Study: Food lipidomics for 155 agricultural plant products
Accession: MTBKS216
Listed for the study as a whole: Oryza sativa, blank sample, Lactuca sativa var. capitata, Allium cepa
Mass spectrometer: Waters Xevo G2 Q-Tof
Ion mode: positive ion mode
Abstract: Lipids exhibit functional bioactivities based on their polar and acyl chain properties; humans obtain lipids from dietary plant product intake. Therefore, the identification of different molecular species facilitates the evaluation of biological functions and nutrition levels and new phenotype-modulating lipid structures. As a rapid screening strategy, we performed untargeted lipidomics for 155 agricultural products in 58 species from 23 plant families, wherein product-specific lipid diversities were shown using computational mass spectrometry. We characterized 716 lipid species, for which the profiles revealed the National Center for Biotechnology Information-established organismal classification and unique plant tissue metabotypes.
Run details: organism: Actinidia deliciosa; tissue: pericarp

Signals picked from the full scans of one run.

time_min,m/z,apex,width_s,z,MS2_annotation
4.31,630.508,3.4e4,5,1,C39H68NO5+
4.31,814.558,9.3e3,8,-,
4.31,936.659,7.6e3,5,-,
4.31,658.533,1.1e3,5,-,
4.33,688.485,2.8e3,17,1,
4.33,712.488,2.3e3,37,-,
4.33,690.500,1.4e3,18,1,
4.36,430.377,6.5e4,6,1,
4.36,429.371,3.9e4,8,-,
4.36,742.534,3.4e4,8,1,PE 36:3; C41H76NO8P [M+H]+
4.36,489.439,1.4e3,9,-,
4.38,784.581,1.5e5,9,1,
4.38,787.591,4.2e3,11,1,
4.38,445.366,2.1e3,8,-,
4.38,842.631,1.8e3,14,1,
4.38,734.569,1.1e3,12,1,
4.41,806.567,1.2e3,5,1,
4.41,768.549,1.1e3,11,1,
4.44,810.597,9.5e3,9,1,
4.44,772.583,5.0e3,10,1,
4.44,962.683,2.9e3,7,-,
4.46,907.521,1.2e4,5,1,
4.46,718.536,2.7e3,6,1,
4.46,962.667,2.5e3,11,1,
4.46,967.625,1.2e3,9,-,
4.50,760.583,1.4e4,12,1,PC 34:1; C42H82NO8P [M+H]+
4.50,495.457,1.3e3,7,-,
4.52,435.382,6.1e4,5,1,
4.52,480.443,1.6e3,5,-,
4.52,493.435,1.6e3,6,-,
4.52,466.428,1.5e3,5,-,
4.54,391.285,1.1e3,21,-,
4.56,632.524,2.0e4,5,1,C39H70NO5+
4.56,637.481,2.5e3,6,1,
4.56,674.571,2.2e3,5,-,
4.56,762.591,1.4e3,7,1,
4.58,646.539,1.3e3,5,-,
4.58,783.580,1.1e3,7,-,
4.61,744.552,1.0e4,5,1,
4.61,802.638,2.3e3,6,1,
4.61,824.613,1.9e3,7,-,
4.62,798.600,5.2e3,11,1,
4.64,471.440,2.5e3,5,1,
4.66,716.525,1.2e3,20,-,
4.68,786.599,6.4e4,9,1,PC 36:2; C44H84NO8P [M+H]+
4.68,537.534,2.5e4,4,1,
4.69,595.585,2.2e3,4,-,
4.69,813.621,1.6e3,14,1,
4.69,808.585,1.5e3,6,1,
4.73,965.691,1.2e3,6,-,
4.73,714.515,1.1e3,5,-,
4.75,449.397,3.5e3,5,-,
4.76,473.396,3.3e3,3,-,
4.76,800.617,1.4e3,15,-,
4.79,608.523,3.8e4,5,1,
4.79,591.498,5.6e3,5,1,
4.79,770.571,4.1e3,5,1,
4.79,650.568,3.5e3,6,1,
4.79,613.477,2.9e3,5,-,
4.79,573.486,1.9e3,9,-,
4.79,335.256,1.3e3,5,-,
4.79,503.408,1.2e3,5,1,
4.81,816.655,2.3e4,5,1,C46H89NO10 [M+H]+
4.81,654.604,2.9e3,7,1,
4.81,313.274,1.6e3,4,-,
4.81,622.541,1.6e3,8,-,
4.81,649.551,1.2e3,5,-,
4.83,838.638,2.9e3,6,-,
4.85,676.584,2.0e3,5,-,
4.85,648.558,1.5e3,6,-,
4.86,634.539,1.7e4,5,1,
4.86,617.508,1.3e3,5,-,
4.89,617.517,1.4e3,3,-,
4.89,800.622,1.8e3,5,-,
4.90,391.285,1.3e3,18,-,
4.90,589.565,3.5e3,4,1,
4.91,812.614,3.3e3,20,-,
4.92,430.377,2.9e3,5,-,
4.92,610.182,1.9e3,4,-,
4.92,503.408,2.4e3,4,1,
4.93,429.372,3.5e3,14,-,
4.93,813.619,1.2e3,6,-,
4.93,801.638,1.2e3,3,-,
4.95,640.588,1.5e3,4,-,
4.95,782.567,1.4e3,14,-,
4.96,798.643,2.9e3,3,-,
4.96,589.569,1.5e3,1,-,
4.96,801.619,1.1e3,9,-,
4.96,610.579,1.5e3,3,1,
4.96,780.554,1.1e3,9,-,
4.96,788.614,3.9e3,11,1,
4.97,820.633,1.5e3,3,-,
4.98,550.488,1.4e3,5,-,
4.99,485.394,1.6e3,5,-,
4.99,536.460,1.4e3,6,-,
4.99,430.372,1.3e3,6,-,
5.00,508.472,2.6e3,6,1,
5.00,494.455,1.5e3,5,-,
5.01,463.413,5.3e4,5,1,
5.01,925.821,6.8e3,3,1,
5.01,522.484,4.6e3,5,1,
5.01,784.582,3.1e3,9,-,
5.02,521.468,2.3e3,5,-,
5.02,550.480,1.2e3,6,-,
5.03,668.618,1.3e3,5,1,
5.03,789.611,1.2e3,7,-,
5.04,830.671,1.0e4,5,1,
5.04,852.661,1.9e3,5,1,
5.04,853.651,1.4e3,4,-,
5.04,714.503,1.1e3,4,-,
5.06,722.514,4.8e3,6,-,
5.06,708.508,2.2e3,5,1,
5.06,772.579,1.2e3,5,-,
5.07,663.453,2.7e4,5,1,Tris(2;4-di-tert-butylphenyl)phosphate; C42H63O4P [M+H]+
5.07,610.539,1.3e4,5,1,C37H72NO5+
5.07,721.507,5.6e3,5,-,
5.07,680.480,5.5e3,5,1,
5.13,623.620,2.4e3,4,1,
5.14,565.565,1.9e4,5,1,
5.19,885.550,1.1e5,6,1,
5.19,907.532,1.3e3,9,1,
5.19,788.608,1.2e3,10,-,
5.20,654.602,1.0e4,4,1,
5.20,943.612,1.9e3,7,1,
5.20,391.282,1.1e3,6,-,
5.23,680.617,2.3e3,4,1,
5.24,893.539,2.0e3,6,-,
5.24,477.428,1.1e3,6,-,
5.26,636.554,1.6e4,5,1,DG 36:3; C39H70O5 [M+NH4]+
5.26,619.524,1.5e3,5,1,
5.28,844.684,3.2e4,6,1,C48H93NO10 [M+H]+
5.28,682.635,3.6e3,5,1,
5.28,866.664,3.0e3,7,1,
5.28,531.440,2.6e3,6,-,
5.28,678.600,1.2e3,5,-,
5.30,786.593,1.4e3,10,-,
5.30,784.578,1.2e3,8,-,
5.37,391.285,1.2e3,5,-,
5.38,784.593,1.4e3,2,-,
5.38,656.617,1.3e3,3,-,
5.38,786.600,1.4e3,3,-,
5.39,170.130,1.1e3,4,-,
5.40,612.553,2.8e3,3,-,
5.40,784.581,1.5e3,2,-,
5.42,638.609,1.6e3,2,-,
5.42,613.556,1.2e3,4,-,
5.43,849.647,1.1e3,2,-,
5.44,668.616,6.4e3,4,1,
5.44,826.678,3.9e3,2,1,
5.44,848.653,1.3e3,2,1,
5.45,638.603,1.9e3,2,-,
5.45,826.673,4.3e3,5,1,
5.46,531.439,6.0e3,5,1,
5.46,532.438,2.0e3,4,1,
5.47,749.618,2.6e3,5,1,
5.47,552.429,2.3e3,11,-,
5.50,880.681,2.1e3,4,1,
5.51,858.700,1.2e4,5,1,C49H95NO10 [M+H]+
5.51,550.516,5.6e3,6,1,
5.51,840.670,1.4e3,7,-,
5.53,491.444,7.2e4,6,1,
5.53,981.885,9.4e3,6,1,
5.53,549.497,2.4e3,7,-,
5.53,522.486,2.0e3,6,1,
5.53,578.516,1.8e3,6,1,
5.53,513.424,1.4e3,6,-,
5.53,1327.089,1.3e3,5,-,
5.53,812.608,1.2e3,6,-,
5.55,852.668,1.6e4,5,1,
5.55,536.500,2.6e3,6,1,
5.55,1111.991,1.2e3,4,-,
5.56,638.572,4.6e3,5,1,
5.62,593.597,5.1e3,4,1,
5.62,391.282,1.2e3,7,-,
5.63,886.552,1.3e3,10,-,
5.66,859.639,2.8e3,6,1,
5.66,397.382,1.8e3,5,1,
5.67,854.683,5.8e4,5,1,C53H92NO7+
5.67,1044.767,3.2e3,4,1,
5.67,886.559,1.3e3,5,-,
5.67,906.717,1.1e3,6,-,
5.68,682.632,2.2e4,5,1,
5.68,915.561,4.7e3,6,1,
5.68,652.622,2.3e3,4,1,
5.68,840.689,2.0e3,5,1,
5.74,710.662,1.3e3,5,-,
5.74,826.634,1.6e3,5,-,
5.76,872.715,1.1e4,5,1,C50H97NO10 [M+H]+
5.76,894.698,2.0e3,5,1,
5.77,664.588,1.3e3,4,1,
5.78,888.570,2.9e3,8,-,
5.78,391.284,1.2e3,13,-,
5.79,505.460,4.1e3,3,1,
5.79,506.461,1.5e3,4,1,
5.79,842.682,1.3e3,5,1,
5.80,859.655,1.1e3,4,-,
5.80,869.556,1.1e3,6,1,
5.82,887.564,4.6e3,6,-,
5.83,559.471,1.5e3,4,-,
5.84,854.683,1.7e4,5,1,C53H92NO7+
